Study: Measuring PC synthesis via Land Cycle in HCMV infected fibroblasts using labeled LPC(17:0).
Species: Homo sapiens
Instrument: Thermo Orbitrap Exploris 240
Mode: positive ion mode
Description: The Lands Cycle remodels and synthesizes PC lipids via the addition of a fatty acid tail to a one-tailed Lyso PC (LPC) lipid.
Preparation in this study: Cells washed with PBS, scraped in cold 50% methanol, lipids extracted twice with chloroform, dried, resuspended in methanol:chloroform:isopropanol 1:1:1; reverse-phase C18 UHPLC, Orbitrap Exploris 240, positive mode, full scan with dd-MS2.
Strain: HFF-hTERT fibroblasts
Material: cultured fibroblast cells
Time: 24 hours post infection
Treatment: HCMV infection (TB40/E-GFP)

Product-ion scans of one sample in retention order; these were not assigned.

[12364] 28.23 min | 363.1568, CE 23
363.1563 <100>; 318.7924 <32>; 198.1413 <13>; 228.9610 <13>; 256.9043 <13>; 336.8015 <13>; 271.9768 <12>; 194.2008 <12>; 337.3806 <12>; 299.7661 <12>

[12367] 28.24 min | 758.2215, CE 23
299.0617 <100>; 429.0886 <66>; 503.1074 <63>; 415.0368 <51>; 355.0696 <50>; 359.0285 <42>; 281.0512 <40>; 239.0953 <21>; 221.0847 <17>; 149.0452 <12>; 295.1046 <9>; 758.2241 <9>; 341.0179 <9>; 228.9649 <9>

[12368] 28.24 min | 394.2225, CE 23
202.0890 <100>; 202.0658 <77>; 95.8757 <52>; 218.0027 <51>

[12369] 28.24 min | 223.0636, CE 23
223.0629 <100>; 128.8821 <25>; 65.0376 <23>; 183.1698 <22>; 85.9888 <21>; 176.1471 <20>; 88.0337 <20>; 54.0330 <20>

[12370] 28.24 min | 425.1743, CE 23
425.1745 <100>; 177.9532 <21>; 394.7845 <20>; 180.0034 <20>; 228.9704 <20>; 200.7887 <19>

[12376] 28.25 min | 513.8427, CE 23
202.0890 <100>; 73.0598 <69>; 250.1130 <60>; 64.9374 <55>

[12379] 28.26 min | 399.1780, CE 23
399.1777 <100>; 228.9683 <6>; 90.0608 <2>; 88.9780 <2>; 352.7740 <2>; 85.9400 <2>; 177.1411 <2>; 62.9686 <2>; 221.9531 <2>; 92.9036 <2>

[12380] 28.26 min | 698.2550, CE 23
295.1035 <100>; 547.1293 <88>; 242.2493 <86>; 654.3406 <78>; 679.7594 <78>; 228.9622 <72>; 196.1490 <71>; 221.0865 <65>

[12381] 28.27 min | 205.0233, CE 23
205.0233 <100>; 88.9782 <27>; 202.0889 <16>; 163.9272 <9>; 176.2233 <8>

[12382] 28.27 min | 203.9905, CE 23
202.0778 <100>; 203.9907 <83>; 59.9738 <11>

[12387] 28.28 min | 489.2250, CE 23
489.2245 <100>; 228.9655 <60>; 202.0777 <35>; 318.2188 <10>; 427.2888 <8>; 121.9811 <8>; 399.0480 <7>

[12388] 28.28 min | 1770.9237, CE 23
202.0777 <100>; 624.6920 <23>; 958.8729 <22>; 1683.1958 <20>; 1442.8668 <20>; 189.0339 <20>; 484.2748 <18>; 203.4500 <16>

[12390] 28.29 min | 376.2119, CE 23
202.0775 <100>; 228.9630 <34>; 88.9782 <27>; 110.1254 <21>; 342.9166 <21>; 191.1328 <21>; 352.1341 <21>; 145.1612 <21>; 70.0939 <18>

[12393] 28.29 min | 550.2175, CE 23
202.0777 <100>; 228.9628 <23>; 348.7358 <20>; 120.0442 <18>; 120.9384 <18>; 503.9405 <17>; 480.4286 <16>; 79.0140 <16>; 166.1501 <16>; 305.9401 <15>; 205.1558 <15>; 148.8756 <15>; 536.1740 <15>

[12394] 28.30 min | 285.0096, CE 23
202.0776 <100>; 71.1027 <14>; 202.0662 <13>; 67.8967 <13>; 69.1007 <13>; 59.9323 <12>

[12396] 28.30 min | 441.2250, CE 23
441.2243 <100>; 202.0782 <16>; 312.7075 <4>; 103.9156 <4>; 88.9781 <4>

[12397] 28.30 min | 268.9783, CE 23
202.0776 <100>; 268.9778 <21>; 79.0484 <18>; 216.8611 <16>; 139.0008 <16>; 201.2021 <16>

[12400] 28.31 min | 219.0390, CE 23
219.0384 <100>; 202.0774 <95>; 76.9097 <26>; 203.0829 <20>; 201.7966 <19>; 104.9206 <19>; 50.0234 <18>; 84.0053 <18>; 97.8733 <18>

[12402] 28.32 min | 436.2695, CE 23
228.9624 <100>; 164.8694 <29>; 138.0278 <28>; 56.9530 <26>

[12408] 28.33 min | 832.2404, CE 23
355.0702 <100>; 299.0621 <33>; 281.0511 <19>; 429.0886 <16>; 221.0844 <15>; 239.0948 <14>; 415.0376 <14>; 503.1069 <10>; 225.0421 <9>; 522.3124 <9>; 699.4641 <9>; 697.4063 <9>; 94.9587 <8>; 322.0525 <8>

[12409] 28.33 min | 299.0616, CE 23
228.9640 <100>; 208.1955 <31>; 53.9014 <23>

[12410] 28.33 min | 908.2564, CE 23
228.9664 <100>; 107.9669 <97>; 99.8984 <73>; 882.8535 <71>; 806.8172 <66>; 888.7849 <62>; 512.5729 <60>; 240.2873 <58>; 252.8958 <57>

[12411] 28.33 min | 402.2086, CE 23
164.8626 <100>; 79.0782 <91>; 176.0960 <90>; 215.0330 <83>; 248.0067 <81>; 134.9127 <79>; 360.6889 <79>

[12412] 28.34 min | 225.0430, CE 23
225.0432 <100>; 90.0823 <26>; 90.0863 <24>

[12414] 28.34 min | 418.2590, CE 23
88.9781 <100>; 339.2421 <71>; 334.8860 <70>; 142.9850 <69>; 59.0196 <68>; 82.0666 <63>

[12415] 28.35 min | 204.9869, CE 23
204.9868 <100>; 88.9783 <17>; 176.9918 <12>; 88.0353 <9>; 47.9327 <8>

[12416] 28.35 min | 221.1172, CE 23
221.1172 <100>; 90.9767 <18>

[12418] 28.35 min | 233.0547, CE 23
233.0539 <100>; 88.9783 <29>; 161.0700 <18>; 69.0458 <16>; 68.9202 <16>; 141.0050 <16>; 50.0281 <16>; 160.8860 <15>

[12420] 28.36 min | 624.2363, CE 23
202.0890 <100>; 526.8883 <52>; 223.1707 <52>; 343.3632 <51>; 68.0708 <51>; 339.0501 <49>; 122.1382 <49>; 516.5242 <48>; 549.7080 <45>

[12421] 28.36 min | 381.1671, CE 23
381.1673 <100>; 202.0889 <11>; 202.0657 <9>; 121.1611 <6>; 117.8418 <5>; 122.9217 <5>; 328.8694 <5>; 247.1150 <5>; 100.0731 <5>

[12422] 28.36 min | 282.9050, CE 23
228.9619 <100>; 121.0526 <77>; 182.9714 <73>; 200.0833 <66>; 86.0191 <61>

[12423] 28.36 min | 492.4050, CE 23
88.9783 <100>; 228.9686 <67>; 65.9703 <45>; 312.3602 <45>; 311.0195 <40>

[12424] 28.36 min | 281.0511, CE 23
281.0509 <100>; 88.9781 <55>; 130.1080 <31>; 177.9265 <29>

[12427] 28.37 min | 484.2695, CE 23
228.9655 <100>; 72.8914 <83>; 137.1568 <69>; 88.9785 <67>; 263.0724 <66>

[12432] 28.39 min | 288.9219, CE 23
61.9987 <100>; 87.9848 <93>; 129.8578 <88>

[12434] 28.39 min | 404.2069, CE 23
228.9628 <100>; 202.0889 <98>; 93.0057 <63>; 270.8650 <58>; 294.6934 <54>; 127.0283 <53>; 148.1779 <50>

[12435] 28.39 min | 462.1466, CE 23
228.9600 <100>; 228.9747 <74>; 52.1697 <48>; 122.4106 <41>; 125.3493 <39>; 351.5963 <39>; 52.3131 <38>; 51.1712 <38>; 86.5072 <37>; 82.6243 <37>; 88.9781 <37>; 75.5058 <37>; 86.8089 <35>; 64.4113 <35>

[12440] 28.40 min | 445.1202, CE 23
359.0313 <100>; 228.9616 <84>; 226.8565 <81>; 118.1327 <76>; 108.9598 <76>; 228.9738 <74>; 158.9609 <68>; 54.9601 <67>

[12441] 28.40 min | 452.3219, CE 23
228.9629 <100>; 215.9562 <17>; 87.0263 <15>; 274.0420 <14>; 330.7671 <14>; 55.0808 <14>

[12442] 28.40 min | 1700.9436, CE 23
202.0888 <100>; 211.8138 <54>; 734.8754 <53>; 502.0839 <53>; 1092.7971 <51>; 1012.1285 <51>; 304.6319 <50>; 192.5163 <47>; 173.4283 <47>; 178.8011 <42>

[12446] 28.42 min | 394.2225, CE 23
88.9782 <100>; 228.9669 <89>; 74.9657 <57>; 318.3043 <57>; 97.9024 <55>; 57.8897 <55>; 147.0784 <55>; 152.0499 <47>

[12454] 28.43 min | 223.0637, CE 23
223.0636 <100>; 57.9025 <39>; 164.0999 <35>; 74.9644 <34>

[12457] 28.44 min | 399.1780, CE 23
399.1776 <100>; 202.0892 <4>; 228.9609 <4>; 228.9730 <4>; 273.8631 <2>; 74.8952 <2>; 99.8661 <2>; 54.9611 <2>; 57.0608 <2>

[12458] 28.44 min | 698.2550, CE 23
295.1035 <100>; 262.7437 <75>; 490.8924 <75>; 221.0854 <72>; 159.9170 <70>; 619.2133 <69>; 239.0950 <69>; 227.2694 <69>; 673.0538 <67>; 185.8410 <64>; 404.4681 <63>; 358.2917 <60>; 277.3433 <60>; 170.9622 <60>

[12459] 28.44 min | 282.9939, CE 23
228.9655 <100>; 211.0761 <56>

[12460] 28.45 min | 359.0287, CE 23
228.9633 <100>; 67.0208 <92>; 198.8859 <85>; 203.1860 <78>; 359.0250 <78>; 355.1368 <75>; 79.0318 <72>; 164.9548 <71>; 195.0093 <69>; 314.3216 <69>

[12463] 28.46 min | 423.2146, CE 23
423.2146 <100>; 202.0657 <18>; 228.9677 <16>; 394.8474 <10>; 67.0440 <9>; 231.1731 <9>; 75.9628 <9>

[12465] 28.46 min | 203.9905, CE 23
203.9907 <100>; 194.0876 <17>; 56.0539 <14>; 105.1198 <13>; 55.9008 <13>; 46.9385 <13>; 49.0793 <13>

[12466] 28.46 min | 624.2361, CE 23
333.2060 <100>; 258.7607 <78>; 187.2197 <75>; 228.9575 <70>; 104.8949 <69>

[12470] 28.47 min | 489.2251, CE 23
489.2251 <100>; 153.1309 <6>; 380.9117 <6>; 359.1409 <6>; 315.0619 <6>; 284.8889 <6>; 88.9787 <6>

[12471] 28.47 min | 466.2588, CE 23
228.9613 <100>; 380.9354 <35>; 148.9813 <35>; 209.2111 <33>; 124.9611 <31>; 238.7507 <31>; 409.9743 <30>; 228.9740 <29>; 132.1479 <28>; 232.8243 <27>; 77.0433 <26>

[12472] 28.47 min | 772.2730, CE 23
202.0888 <100>; 344.7650 <59>; 157.8119 <57>; 91.0054 <51>; 113.8987 <49>

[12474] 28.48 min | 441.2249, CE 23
441.2241 <100>; 228.9628 <6>; 176.8270 <5>; 304.1132 <4>; 205.8422 <4>; 163.8586 <4>

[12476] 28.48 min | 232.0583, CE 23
232.0579 <100>; 228.9673 <44>; 162.9552 <20>; 56.9321 <20>; 211.0690 <18>; 54.9367 <18>; 64.0211 <17>

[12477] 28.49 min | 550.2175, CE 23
411.0366 <100>; 535.5743 <93>; 462.8954 <88>; 101.0741 <85>; 459.9892 <80>; 127.0982 <77>; 342.0429 <76>; 286.7202 <74>; 218.8106 <74>; 99.8975 <72>; 107.9416 <71>

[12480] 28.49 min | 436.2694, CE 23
228.9723 <100>; 228.9598 <84>; 301.7568 <71>; 245.8307 <66>

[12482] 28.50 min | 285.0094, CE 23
205.8391 <100>; 228.9593 <100>; 155.1822 <88>; 160.1064 <85>; 116.1545 <83>; 137.1607 <78>; 87.0720 <76>

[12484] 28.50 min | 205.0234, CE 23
205.0231 <100>; 111.9680 <9>

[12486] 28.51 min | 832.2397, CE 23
355.0698 <100>; 299.0618 <28>; 202.0888 <17>; 415.0356 <17>; 281.0506 <16>; 221.0840 <14>; 429.0895 <10>; 239.0957 <10>; 133.0542 <9>; 649.0289 <9>; 456.1761 <8>; 89.9688 <8>; 228.9738 <7>

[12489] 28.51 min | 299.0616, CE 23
228.9642 <100>; 99.9015 <64>; 245.0657 <56>; 138.0713 <54>; 112.0647 <52>; 131.8535 <52>; 225.1288 <50>; 80.0682 <49>; 105.1268 <49>; 82.0149 <49>; 268.0661 <48>
